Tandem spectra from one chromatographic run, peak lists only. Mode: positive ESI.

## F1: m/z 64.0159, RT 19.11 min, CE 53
63.1264=100.00

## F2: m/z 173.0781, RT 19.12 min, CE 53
61.4306=53.52
73.2743=73.05
86.0965=100.00
91.3586=74.71
91.4497=64.01
146.1708=74.22

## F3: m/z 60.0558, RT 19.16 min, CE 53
60.0448=22.25
60.0561=100.00
60.0812=27.15

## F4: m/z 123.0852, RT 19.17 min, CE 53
80.0497=66.16
81.0532=21.96
96.0446=100.00
110.8959=19.90

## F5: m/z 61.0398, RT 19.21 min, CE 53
51.7675=1.00
61.0401=100.00

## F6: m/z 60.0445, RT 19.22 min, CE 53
60.0448=18.26
60.0561=100.00
60.0812=26.12

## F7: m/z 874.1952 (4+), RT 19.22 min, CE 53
245.0050=16.53
391.4789=18.88
457.8098=20.63
549.9840=20.64
660.7372=21.44
801.9241=22.57
1093.2225=47.95
1093.5618=92.19
1093.8889=100.00
1094.2330=43.63
1117.3661=21.40
1154.4053=22.85
1669.9192=22.96
2424.5618=29.44

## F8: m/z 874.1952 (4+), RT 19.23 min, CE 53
541.0484=29.86
1093.5619=95.95
1093.8949=100.00
1094.2251=70.36
1094.5724=80.96
2772.4170=42.87
2912.8003=48.12
3055.6311=43.92

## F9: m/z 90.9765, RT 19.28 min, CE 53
51.2605=33.03
55.3531=32.15
73.0844=100.00
79.7661=38.40
84.5771=38.45

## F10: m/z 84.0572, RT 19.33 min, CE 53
56.0500=100.00
57.0703=12.44
67.0545=15.67
72.0829=15.70

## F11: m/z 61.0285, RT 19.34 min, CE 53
61.0401=100.00
61.0846=2.70

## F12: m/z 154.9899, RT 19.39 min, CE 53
65.9027=77.80
66.0745=83.18
88.9851=100.00

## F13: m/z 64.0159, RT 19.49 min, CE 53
52.5718=97.90
53.6838=100.00
58.6095=97.71

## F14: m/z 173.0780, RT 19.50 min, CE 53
57.1523=47.63
84.4804=51.81
86.0966=100.00
91.2605=54.25
144.5072=67.14
173.0788=79.25

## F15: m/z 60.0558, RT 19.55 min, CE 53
60.0448=21.20
60.0561=100.00
60.0812=29.20

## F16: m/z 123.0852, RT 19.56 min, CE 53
68.0579=34.62
77.0911=30.88
80.0498=86.13
96.0446=100.00
96.0717=39.89

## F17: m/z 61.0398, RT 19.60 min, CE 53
61.0401=100.00
61.0845=3.26

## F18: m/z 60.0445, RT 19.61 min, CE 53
60.0448=26.37
60.0561=100.00
60.0812=30.37

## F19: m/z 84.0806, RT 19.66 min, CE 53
56.0499=54.10
84.0811=100.00

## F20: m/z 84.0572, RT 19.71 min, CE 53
56.0500=100.00
56.0522=13.38

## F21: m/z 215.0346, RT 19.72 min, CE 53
62.9295=91.41
81.0447=37.06
82.0529=29.61
83.0606=57.67
86.0335=28.93
88.0871=30.69
142.0174=34.62
169.0633=29.86
171.9934=100.00
174.0090=89.11
187.9878=34.77

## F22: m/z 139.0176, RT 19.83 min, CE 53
56.9652=100.00
69.9997=61.33
94.0647=84.18
117.8802=75.34

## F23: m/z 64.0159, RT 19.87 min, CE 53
61.6596=69.24
64.0187=100.00

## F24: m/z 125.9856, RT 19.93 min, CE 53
51.2854=76.21
53.5395=68.24
60.1713=67.46
76.9410=87.49
100.4020=100.00

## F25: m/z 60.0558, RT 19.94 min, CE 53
56.0609=0.55
60.0561=100.00

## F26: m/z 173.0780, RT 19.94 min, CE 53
86.0967=85.30
91.9507=64.55
118.1479=52.10
173.0789=100.00

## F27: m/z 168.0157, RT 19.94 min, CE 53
62.0940=10.67
68.9685=10.14
89.0390=40.75
100.9974=18.04
127.0127=100.00

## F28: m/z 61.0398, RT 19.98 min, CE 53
50.3525=1.02
61.0401=100.00

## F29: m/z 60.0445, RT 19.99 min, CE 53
60.0448=24.99
60.0561=100.00
60.0812=29.49

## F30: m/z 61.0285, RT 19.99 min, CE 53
60.2649=1.07
61.0401=100.00

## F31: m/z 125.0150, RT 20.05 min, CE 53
53.0589=16.94
83.0605=19.86
84.0811=26.98
89.0388=43.63
95.0608=31.01
96.0681=55.71
109.0767=31.74
125.0157=100.00

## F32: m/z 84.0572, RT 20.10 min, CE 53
56.0499=100.00
65.7694=14.78

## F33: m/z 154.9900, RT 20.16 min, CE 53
52.1351=50.54
58.6210=54.00
61.7132=52.15
66.5938=52.29
71.5118=66.89
72.9373=100.00
83.1417=55.71
94.8750=53.27
111.8795=52.34

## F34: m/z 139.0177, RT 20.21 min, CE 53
56.9653=100.00
61.5534=16.39
91.9514=19.71

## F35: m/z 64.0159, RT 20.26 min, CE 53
58.4743=98.93
61.5989=100.00

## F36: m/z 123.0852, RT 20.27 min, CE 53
69.8085=25.78
80.0498=63.77
84.3244=22.61
96.0448=100.00

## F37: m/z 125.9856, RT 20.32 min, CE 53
65.9743=79.92
69.0183=100.00

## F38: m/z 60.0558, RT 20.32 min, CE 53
57.0387=0.50
60.0561=100.00

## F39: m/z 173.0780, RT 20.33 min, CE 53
59.0662=45.48
86.0968=100.00
104.0252=47.44
140.1475=46.85
173.0797=60.55

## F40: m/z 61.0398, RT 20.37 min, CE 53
60.6984=1.01
61.0401=100.00
61.0845=3.88

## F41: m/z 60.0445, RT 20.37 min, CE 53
60.0448=22.25
60.0561=100.00
60.0812=27.59

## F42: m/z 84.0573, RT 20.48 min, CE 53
56.0499=100.00
62.9582=15.48

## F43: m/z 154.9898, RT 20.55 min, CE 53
50.0039=75.42
54.9193=97.76
56.8924=87.55
75.1028=100.00

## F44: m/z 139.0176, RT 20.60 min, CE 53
56.9652=100.00
61.6935=27.29
61.7631=31.25
69.1498=32.98
92.1104=69.68
105.3177=36.87

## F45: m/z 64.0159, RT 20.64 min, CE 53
53.3728=54.25
56.8952=55.52
64.0185=100.00

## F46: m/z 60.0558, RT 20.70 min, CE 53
60.0448=22.38
60.0561=100.00
60.0812=25.98

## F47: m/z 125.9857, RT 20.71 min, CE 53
50.5628=73.49
60.4143=73.63
60.4468=73.63
72.6653=88.77
84.8312=100.00

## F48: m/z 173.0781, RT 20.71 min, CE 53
52.7108=35.23
54.4594=32.71
57.9251=38.40
66.6584=40.58
86.0966=100.00
153.9625=42.82

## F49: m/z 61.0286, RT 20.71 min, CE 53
56.2833=100.00
58.9153=97.17

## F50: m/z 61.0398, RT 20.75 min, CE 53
61.0401=100.00
61.0845=2.51
61.3715=1.17

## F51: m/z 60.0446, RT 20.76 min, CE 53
60.0448=23.10
60.0561=100.00
60.0812=26.68

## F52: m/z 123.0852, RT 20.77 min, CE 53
66.3715=26.51
67.5548=30.57
80.0497=62.84
96.0447=100.00

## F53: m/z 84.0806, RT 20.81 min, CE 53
56.0499=45.75
84.0811=100.00

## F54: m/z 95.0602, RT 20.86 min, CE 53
54.0344=100.00
95.0606=8.95

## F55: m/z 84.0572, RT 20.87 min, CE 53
51.9895=14.94
56.0500=100.00
67.0545=18.12

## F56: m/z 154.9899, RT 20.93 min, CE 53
59.0498=61.23
72.9375=100.00
114.0918=82.74

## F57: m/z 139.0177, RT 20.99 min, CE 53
56.9652=100.00
69.4176=70.02
74.8845=74.37
80.7695=69.58
121.0406=83.45

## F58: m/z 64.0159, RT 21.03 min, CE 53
51.2549=100.00
58.3400=93.37
60.2786=86.34

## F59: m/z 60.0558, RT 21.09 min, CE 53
60.0448=21.44
60.0561=100.00
60.0812=27.12

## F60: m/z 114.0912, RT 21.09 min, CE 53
102.8657=13.06
114.0914=100.00

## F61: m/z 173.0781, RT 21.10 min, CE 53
50.9922=64.31
86.0967=100.00
94.9412=70.12
173.0785=86.28

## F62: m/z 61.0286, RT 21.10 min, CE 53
61.0401=100.00

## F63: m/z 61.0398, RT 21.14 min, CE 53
54.2985=1.02
55.0765=0.89
61.0400=100.00

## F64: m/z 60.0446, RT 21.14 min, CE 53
60.0448=23.19
60.0561=100.00
60.0812=26.51

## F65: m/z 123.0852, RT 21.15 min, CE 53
52.9776=33.23
66.9032=34.08
74.0342=47.02
80.0497=100.00
96.0445=63.43

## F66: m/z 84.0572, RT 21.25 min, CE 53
56.0499=100.00
62.8782=18.54

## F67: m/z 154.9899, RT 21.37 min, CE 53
60.1665=52.98
72.9373=100.00
75.5280=44.19
78.4976=49.85
114.0916=63.38

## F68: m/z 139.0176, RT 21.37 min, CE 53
51.7997=63.09
56.9654=100.00
57.8374=71.63
81.6043=77.39
115.3494=92.38

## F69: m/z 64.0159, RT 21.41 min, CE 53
50.6935=66.55
51.2240=69.78
57.6796=78.37
57.7262=69.58
64.0186=100.00

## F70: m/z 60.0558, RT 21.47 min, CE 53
60.0448=23.22
60.0561=100.00
60.0812=25.00

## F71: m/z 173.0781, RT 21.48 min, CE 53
55.2166=29.10
55.2937=32.23
64.2711=27.81
81.8742=30.88
86.0967=62.89
93.4121=39.23
173.0795=100.00

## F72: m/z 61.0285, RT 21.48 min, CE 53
56.9107=100.00

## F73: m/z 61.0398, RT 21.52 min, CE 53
61.0401=100.00
61.0845=2.69

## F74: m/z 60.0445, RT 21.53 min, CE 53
59.9951=0.52
60.0448=24.95
60.0561=100.00
60.0812=28.69

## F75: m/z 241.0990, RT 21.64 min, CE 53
102.0543=12.85
127.0127=100.00
128.0159=88.87
241.1008=43.07

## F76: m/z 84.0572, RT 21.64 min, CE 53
56.0500=100.00
56.2728=28.47

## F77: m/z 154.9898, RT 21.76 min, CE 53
69.9565=66.02
72.9371=94.43
91.9525=79.59
101.9321=71.53
111.0921=75.44
114.0918=100.00

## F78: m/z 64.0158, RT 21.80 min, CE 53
54.1279=85.01
60.9248=91.11
64.0186=100.00

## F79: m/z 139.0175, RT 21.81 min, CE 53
66.0351=76.37
70.0102=80.37
93.1129=83.06
101.0040=100.00
108.0400=87.74

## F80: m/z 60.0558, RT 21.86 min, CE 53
60.0448=22.16
60.0561=100.00
60.0812=25.10

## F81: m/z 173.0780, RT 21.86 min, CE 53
56.0165=63.72
86.0972=86.67
137.1641=80.71
147.9533=76.27
173.0792=100.00

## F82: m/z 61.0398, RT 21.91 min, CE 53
54.1314=1.03
61.0401=100.00

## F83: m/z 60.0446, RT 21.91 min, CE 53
60.0449=21.34
60.0561=100.00
60.0812=26.49

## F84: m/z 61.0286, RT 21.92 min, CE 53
61.0401=100.00
61.0847=2.32

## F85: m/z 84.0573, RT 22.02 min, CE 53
56.0499=100.00
61.1882=20.92
68.2875=23.68
69.8172=21.44

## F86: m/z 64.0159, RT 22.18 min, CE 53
50.1848=86.47
51.6910=76.07
52.9287=88.82
58.2976=100.00

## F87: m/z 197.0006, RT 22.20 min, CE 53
68.7392=32.30
70.9582=42.85
72.9375=100.00
83.7844=39.38
129.9318=37.74

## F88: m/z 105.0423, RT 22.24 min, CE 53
59.0691=46.21
61.0609=47.35
61.0845=100.00
95.0495=47.37

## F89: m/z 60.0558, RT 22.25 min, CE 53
60.0448=22.78
60.0561=100.00
60.0812=27.69

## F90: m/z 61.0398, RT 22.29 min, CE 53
58.3861=1.22
61.0401=100.00

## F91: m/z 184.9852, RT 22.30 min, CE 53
52.7687=43.55
58.8954=55.37
63.9278=100.00
72.9415=51.66
121.4341=54.98
148.4397=49.98

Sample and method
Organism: Rattus norvegicus
Acquired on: Thermo Q Exactive Orbitrap
Time: 3 weeks treatment
Material: serum
Treatment: vehicle (saline)
Health: control (group housed)
Sample: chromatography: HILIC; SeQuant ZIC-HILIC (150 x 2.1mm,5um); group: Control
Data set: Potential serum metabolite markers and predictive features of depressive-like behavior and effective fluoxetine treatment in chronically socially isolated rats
